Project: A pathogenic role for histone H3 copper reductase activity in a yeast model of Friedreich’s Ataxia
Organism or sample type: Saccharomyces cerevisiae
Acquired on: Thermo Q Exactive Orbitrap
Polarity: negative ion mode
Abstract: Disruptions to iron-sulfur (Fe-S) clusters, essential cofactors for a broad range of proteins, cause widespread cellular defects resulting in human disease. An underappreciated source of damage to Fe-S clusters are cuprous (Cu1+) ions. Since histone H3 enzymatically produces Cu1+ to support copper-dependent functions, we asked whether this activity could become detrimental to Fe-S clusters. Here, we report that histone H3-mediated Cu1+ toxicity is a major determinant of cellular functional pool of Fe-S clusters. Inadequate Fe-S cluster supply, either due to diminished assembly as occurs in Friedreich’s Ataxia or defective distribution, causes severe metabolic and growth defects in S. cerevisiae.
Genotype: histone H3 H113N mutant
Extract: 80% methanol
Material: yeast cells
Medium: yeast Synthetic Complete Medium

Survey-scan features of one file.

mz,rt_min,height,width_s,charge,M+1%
116.0616,5.82,1.3e5,26,-,-
116.0803,5.82,1.2e5,14,-,-
325.1014,5.82,1.1e5,17,-,-
502.2517,5.82,1.1e5,25,-,-
412.2564,5.82,1.1e5,20,-,-
242.0152,5.82,6.0e4,23,-,-
301.2383,5.82,5.9e4,34,-,-
242.0514,5.87,7.1e5,20,-,-
257.0777,5.87,6.8e5,14,-,-
146.9648,5.87,4.4e5,14,-,-
357.1148,5.87,4.2e5,23,-,-
230.0665,5.87,3.2e5,14,-,-
308.0986,5.87,3.1e5,17,-,-
128.0736,5.87,2.7e5,17,-,-
431.1777,5.87,2.6e5,14,-,-
265.0941,5.87,2.5e5,12,-,-
349.1838,5.87,1.5e5,17,-,-
155.0015,5.87,1.2e5,31,-,-
123.9010,5.87,8.2e4,37,-,-
137.0233,5.87,8.1e4,46,-,-
244.1663,5.87,7.8e4,17,-,-
415.2311,5.87,6.4e4,11,-,-
442.1136,5.87,4.4e4,14,-,-
271.0241,5.91,9.8e5,25,1,7
116.0843,5.91,9.6e5,23,-,-
116.0371,5.91,5.4e5,17,-,-
237.0724,5.91,5.0e5,17,-,-
266.0629,5.91,4.0e5,23,-,-
116.1046,5.91,3.4e5,20,-,-
379.1720,5.91,3.1e5,37,-,-
117.0676,5.91,3.0e5,23,-,-
155.0292,5.91,2.6e5,17,-,-
375.2750,5.91,2.6e5,68,-,-
162.0761,5.91,2.4e5,25,-,-
403.3063,5.91,1.9e5,65,-,-
154.9860,5.91,1.6e5,17,-,-
272.0499,5.91,1.4e5,22,-,-
174.0486,5.91,1.4e5,17,-,-
325.1514,5.91,1.4e5,40,-,-
209.0408,5.91,1.4e5,23,-,-
359.2298,5.91,1.3e5,28,-,-
370.0401,5.91,1.2e5,22,-,-
154.9824,5.91,1.1e5,11,-,-
272.0860,5.91,1.1e5,11,-,-
244.1297,5.91,1.0e5,14,-,-
343.1609,5.91,9.2e4,14,-,-
444.1983,5.91,7.7e4,37,-,-
421.1935,5.91,7.7e4,11,-,-
330.0944,5.91,5.7e4,17,-,-
114.0878,5.96,5.2e5,20,-,-
187.0619,5.96,4.8e5,17,-,-
187.0456,5.96,3.9e5,11,-,-
364.0456,5.96,2.9e5,17,-,-
206.0486,5.96,2.5e5,14,-,-
154.9893,5.96,2.1e5,17,-,-
187.0593,5.96,1.7e5,11,-,-
384.1384,5.96,1.5e5,17,-,-
421.1571,5.96,1.1e5,34,-,-
343.2097,5.96,8.5e4,20,-,-
251.0648,5.96,7.8e4,20,-,-
298.1402,5.96,6.7e4,14,-,-
375.1883,6.00,1.6e6,11,1,15
114.0684,6.00,1.4e6,17,1,6
396.1079,6.00,1.2e6,11,-,-
362.1390,6.00,1.1e6,17,1,15
343.0891,6.00,9.8e5,14,-,-
362.1566,6.00,9.5e5,11,-,-
441.1725,6.00,6.7e5,11,-,-
188.0687,6.00,6.4e5,11,-,-
316.0882,6.00,5.8e5,17,-,-
125.0709,6.00,4.9e5,11,-,-
334.1253,6.00,4.6e5,11,-,-
127.0501,6.00,4.3e5,14,-,-
446.2981,6.00,3.9e5,17,1,29
214.0561,6.00,3.9e5,11,-,-
115.0518,6.00,3.8e5,20,-,-
399.1496,6.00,3.5e5,17,-,-
114.0862,6.00,3.4e5,28,-,-
156.0058,6.00,2.7e5,17,-,-
143.0815,6.00,2.7e5,11,-,-
114.0612,6.00,2.1e5,20,-,-
209.0899,6.00,2.0e5,17,-,-
409.1094,6.00,2.0e5,11,-,-
288.0947,6.00,1.6e5,14,-,-
214.0213,6.00,1.5e5,11,-,-
335.0731,6.00,1.3e5,14,-,-
143.0532,6.00,8.1e4,14,-,-
436.2194,6.00,6.6e4,17,-,-
256.0859,6.05,9.0e5,51,-,-
169.0610,6.05,8.2e5,14,-,-
419.1605,6.05,6.5e5,14,-,-
339.1413,6.05,6.3e5,12,-,-
113.0595,6.05,5.2e5,20,-,-
174.0401,6.05,4.9e5,22,-,-
396.1440,6.05,4.6e5,12,-,-
266.1244,6.05,4.6e5,12,-,-
280.1032,6.05,4.1e5,20,-,-
307.0431,6.05,3.3e5,14,-,-
307.0783,6.05,3.1e5,12,-,-
355.1620,6.05,3.1e5,14,-,-
383.1127,6.05,2.3e5,17,-,-
367.1361,6.05,1.9e5,11,-,-
343.1255,6.05,1.5e5,14,-,-
279.0943,6.05,1.3e5,20,-,-
194.0661,6.05,1.3e5,14,-,-
368.0825,6.05,1.3e5,11,-,-
356.1825,6.05,1.3e5,14,-,-
79.0289,6.05,1.0e5,46,-,-
112.0155,6.05,8.7e4,28,-,-
215.1031,6.10,1.5e6,12,-,-
153.0294,6.10,1.5e6,14,-,-
441.2086,6.10,1.4e6,12,-,-
470.1999,6.10,1.3e6,14,1,19
187.1009,6.10,1.3e6,23,-,-
114.0410,6.10,1.3e6,17,-,-
116.0340,6.10,1.1e6,14,-,-
114.0671,6.10,1.1e6,12,1,8
391.1834,6.10,8.0e5,12,-,-
430.1953,6.10,7.2e5,12,-,-
325.1337,6.10,6.4e5,17,-,-
398.1964,6.10,5.5e5,20,-,-
114.0719,6.10,5.2e5,12,-,-
74.0234,6.10,4.7e5,17,-,-
326.1455,6.10,3.6e5,12,-,-
315.2034,6.10,3.4e5,20,-,-
256.0934,6.10,3.0e5,11,-,-
143.0451,6.10,3.0e5,20,-,-
360.1098,6.10,3.0e5,14,-,-
262.0567,6.10,2.9e5,35,-,-
159.0764,6.10,2.8e5,46,-,-
251.0969,6.10,2.7e5,32,-,-
328.0896,6.10,2.5e5,14,-,-
470.2612,6.10,2.3e5,12,-,-
187.0862,6.10,2.2e5,25,-,-
367.1719,6.10,2.1e5,23,-,-
309.1026,6.10,1.9e5,12,-,-
246.0982,6.10,1.7e5,17,-,-
377.2041,6.10,1.3e5,12,-,-
339.1099,6.10,1.3e5,23,-,-
260.1253,6.10,1.2e5,26,-,-
126.0185,6.15,1.6e6,11,-,-
174.0504,6.15,1.5e6,17,-,-
201.0872,6.15,1.2e6,11,-,-
145.0971,6.15,9.9e5,23,-,-
442.1830,6.15,9.4e5,8,-,-
376.1183,6.15,9.2e5,11,-,-
319.0966,6.15,8.0e5,14,-,-
316.1510,6.15,7.3e5,17,-,-
174.1390,6.15,6.1e5,14,-,-
114.0579,6.15,5.7e5,20,-,-
359.1570,6.15,4.5e5,14,-,-
88.0027,6.15,4.0e5,66,-,-
378.1512,6.15,3.5e5,17,-,-
380.1485,6.15,3.4e5,8,-,-
399.1876,6.15,2.8e5,9,-,-
329.1465,6.15,2.2e5,22,-,-
354.1404,6.15,2.0e5,29,-,-
143.1178,6.15,1.6e5,9,-,-
279.0985,6.20,1.6e6,8,-,-
299.0982,6.20,1.6e6,43,1,11
171.0656,6.20,1.1e6,11,-,-
428.1770,6.20,1.1e6,17,-,-
193.0348,6.20,1.1e6,11,-,-
326.1102,6.20,9.1e5,11,-,-
187.0967,6.20,9.0e5,11,-,-
139.0059,6.20,8.8e5,11,-,-
305.0811,6.20,8.8e5,11,-,-
132.0654,6.20,8.4e5,8,-,-
328.1512,6.20,7.6e5,11,-,-
457.1687,6.20,7.3e5,8,-,-
176.0557,6.20,7.3e5,8,-,-
382.1731,6.20,6.7e5,11,-,-
187.1742,6.20,6.5e5,11,-,-
158.0448,6.20,6.4e5,8,-,-
144.0655,6.20,5.8e5,11,-,-
137.0345,6.20,4.9e5,8,-,-
149.0446,6.20,4.9e5,14,-,-
158.0528,6.20,4.7e5,22,-,-
385.1636,6.20,4.1e5,8,-,-
360.1774,6.20,3.6e5,14,-,-
396.1884,6.20,3.4e5,20,-,-
228.0985,6.20,3.2e5,17,-,-
300.0721,6.20,2.9e5,11,-,-
128.0705,6.20,2.6e5,35,-,-
114.0184,6.20,2.6e5,14,-,-
299.1359,6.20,2.4e5,11,-,-
395.1671,6.20,2.3e5,17,-,-
140.9851,6.20,2.0e5,26,-,-
109.0395,6.20,1.6e5,23,-,-
145.0495,6.20,9.8e4,49,-,-
251.1146,6.24,1.6e6,11,-,-
346.1617,6.24,1.4e6,14,1,16
237.0875,6.24,1.4e6,11,-,-
360.0870,6.24,1.2e6,14,-,-
348.1234,6.24,9.0e5,11,-,-
217.0825,6.24,8.9e5,11,-,-
405.1448,6.24,7.9e5,14,-,-
398.1569,6.24,7.4e5,17,-,-
180.1288,6.24,7.1e5,14,-,-
342.1668,6.24,3.4e5,34,-,-
